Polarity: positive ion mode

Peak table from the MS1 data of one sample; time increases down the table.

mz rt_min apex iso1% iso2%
111.984 7.09 2.5e1 - -
111.522 7.09 1.3e1 - -
113.015 7.09 1.0e1 - -
303.891 7.09 8.7e0 - -
112.968 7.11 1.2e1 - -
311.230 7.12 2.3e1 - -
385.159 7.13 6.3e1 - -
149.137 7.13 5.1e1 - -
177.133 7.13 3.2e1 - -
679.444 7.13 2.7e1 - -
362.141 7.13 1.5e1 - -
133.106 7.13 1.4e1 - -
715.374 7.14 3.1e1 - -
266.067 7.15 5.3e1 - -
360.283 7.15 3.9e1 - -
163.038 7.15 3.0e1 - -
167.146 7.15 1.7e1 - -
112.964 7.15 1.0e1 - -
315.234 7.18 2.4e1 - -
115.966 7.18 1.7e1 - -
182.987 7.19 3.5e1 - -
114.967 7.19 8.1e0 - -
139.999 7.20 1.1e1 - -
158.004 7.20 1.1e1 - -
387.153 7.20 9.1e0 - -
616.288 7.22 1.7e1 - -
128.953 7.23 4.8e1 - -
111.981 7.23 1.4e1 - -
159.973 7.24 1.6e1 - -
186.967 7.26 3.7e1 - -
169.981 7.28 2.3e1 - -
156.973 7.30 1.1e1 - -
115.969 7.31 1.8e1 - -
142.970 7.31 1.1e1 - -
110.021 7.33 2.9e1 - -
226.184 7.34 2.6e1 - -
231.057 7.36 1.5e1 - -
396.226 7.37 3.9e1 - -
237.159 7.37 8.1e0 - -
128.956 7.37 5.6e1 - -
401.179 7.37 2.3e1 - -
111.521 7.37 1.1e1 - -
432.110 7.38 2.5e1 - -
127.039 7.39 1.9e1 - -
142.969 7.39 1.5e1 - -
201.014 7.40 3.7e1 - -
401.187 7.40 2.1e1 - -
184.984 7.40 1.4e1 - -
159.972 7.40 1.2e1 - -
109.027 7.41 9.6e0 - -
185.986 7.42 1.9e1 - -
154.999 7.43 5.1e1 - -
112.967 7.46 1.0e1 - -
130.972 7.47 4.7e1 - -
114.970 7.47 1.2e1 - -
100.510 7.48 1.7e1 - -
510.198 7.49 5.2e1 - -
238.068 7.49 4.9e1 - -
139.996 7.49 1.8e1 - -
285.070 7.50 2.7e1 - -
105.073 7.50 8.1e0 - -
155.003 7.52 4.3e1 - -
159.966 7.52 9.6e0 - -
100.020 7.53 1.0e1 - -
171.103 7.54 1.4e1 - -
354.244 7.55 5.0e1 - -
177.132 7.55 4.0e1 - -
768.319 7.55 1.4e1 - -
125.096 7.55 1.0e1 - -
613.302 7.56 4.9e1 - -
213.155 7.56 4.2e1 - -
615.306 7.56 2.9e1 - -
387.180 7.57 4.9e1 - -
362.300 7.57 3.7e1 - -
211.140 7.57 3.2e1 - -
241.896 7.57 1.0e1 - -
324.091 7.58 2.4e1 - -
238.073 7.58 2.1e1 - -
111.981 7.58 1.6e1 - -
130.008 7.59 8.1e0 - -
115.962 7.59 1.6e1 - -
139.992 7.59 1.4e1 - -
259.212 7.59 1.3e1 - -
112.961 7.59 1.0e1 - -
269.185 7.61 2.5e1 - -
143.965 7.61 1.3e1 - -
117.962 7.61 8.2e0 - -
496.221 7.64 5.3e1 42 -
115.966 7.64 1.3e1 - -
386.183 7.64 1.0e1 - -
750.303 7.65 4.9e1 31 -
717.416 7.65 4.2e1 - -
389.181 7.65 2.1e1 - -
107.087 7.65 2.0e1 - -
109.102 7.65 1.6e1 - -
121.105 7.66 4.6e1 - -
865.405 7.66 2.9e1 - -
866.389 7.66 2.8e1 - -
123.083 7.66 2.1e1 - -
239.070 7.66 1.9e1 - -
115.077 7.66 1.9e1 - -
409.298 7.66 1.7e1 - -
137.095 7.66 1.5e1 - -
236.072 7.66 9.1e0 - -
268.083 7.67 5.4e1 - -
310.102 7.67 5.0e1 - -
105.073 7.67 4.5e1 - -
215.171 7.67 2.2e1 - -
115.081 7.67 1.5e1 - -
504.208 7.68 1.0e1 - -
565.157 7.68 9.1e0 - -
237.151 7.69 4.0e1 - -
250.071 7.69 1.1e1 - -
275.086 7.69 1.0e1 - -
537.155 7.70 1.3e1 - -
487.246 7.70 4.2e1 - -
480.250 7.70 3.7e1 - -
536.163 7.70 2.8e1 - -
236.077 7.70 1.6e1 - -
147.124 7.70 1.1e1 - -
272.093 7.73 2.2e1 - -
268.087 7.75 4.3e1 - -
110.024 7.75 2.0e1 - -
309.114 7.75 2.3e1 - -
273.089 7.76 4.6e1 - -
310.099 7.76 3.7e1 - -
270.090 7.76 3.5e1 - -
309.109 7.76 2.5e1 - -
100.512 7.76 1.2e1 - -
241.893 7.80 1.4e1 - -
113.018 7.80 8.3e0 - -
182.987 7.81 3.7e1 - -
169.982 7.81 2.0e1 - -
184.984 7.83 1.6e1 - -
111.988 7.85 2.2e1 - -
241.883 7.85 1.6e1 - -
154.999 7.86 3.9e1 - -
117.968 7.86 8.1e0 - -
602.358 7.87 5.2e1 - -
618.243 7.87 9.0e0 - -
680.274 7.88 5.6e1 - -
683.254 7.88 1.9e1 - -
185.984 7.88 1.3e1 - -
607.320 7.89 6.0e1 - -
602.353 7.89 5.5e1 - -
641.256 7.89 3.5e1 - -
139.986 7.89 2.0e1 - -
1222.551 7.89 1.4e1 - -
505.287 7.90 4.5e1 45 -
284.253 7.91 2.0e1 - -
299.248 7.92 4.8e1 - -
485.294 7.92 3.9e1 - -
565.304 7.92 3.7e1 - -
273.232 7.92 1.7e1 - -
299.242 7.92 5.7e1 - -
636.231 7.92 5.0e1 - -
201.011 7.92 3.0e1 - -
679.258 7.92 2.5e1 - -
583.321 7.92 2.3e1 - -
312.117 7.92 2.2e1 - -
1186.674 7.92 1.0e1 - -
241.893 7.93 1.4e1 - -
607.312 7.95 3.2e1 - -
249.065 7.95 1.8e1 - -
159.966 7.96 1.4e1 - -
142.968 7.97 1.5e1 - -
258.231 7.97 1.3e1 - -
113.021 7.97 9.1e0 - -
182.988 8.00 4.1e1 - -
565.313 8.02 2.6e1 - -
529.278 8.02 1.2e1 - -
552.297 8.02 1.0e1 - -
643.232 8.02 9.0e0 - -
486.299 8.02 8.1e0 - -
654.242 8.02 8.1e0 - -
128.953 8.03 5.0e1 - -
185.989 8.03 1.8e1 - -
698.282 8.03 9.1e0 - -
186.961 8.04 3.3e1 - -
140.993 8.04 9.0e0 - -
639.256 8.05 4.4e1 - -
513.298 8.05 1.8e1 - -
144.991 8.05 8.1e0 - -
100.512 8.06 2.2e1 - -
637.239 8.06 1.3e1 - -
130.971 8.07 4.3e1 - -
115.966 8.07 2.0e1 - -
303.894 8.08 9.1e0 - -
149.026 8.08 3.7e1 - -
117.965 8.08 1.0e1 - -
149.030 8.09 3.7e1 - -
201.013 8.09 2.9e1 - -
139.993 8.09 2.5e1 - -
111.524 8.11 1.4e1 - -
111.988 8.12 2.0e1 - -
100.508 8.12 1.9e1 - -
114.969 8.13 1.3e1 - -
283.250 8.13 1.1e1 - -
186.964 8.14 3.7e1 - -
111.519 8.14 1.4e1 - -
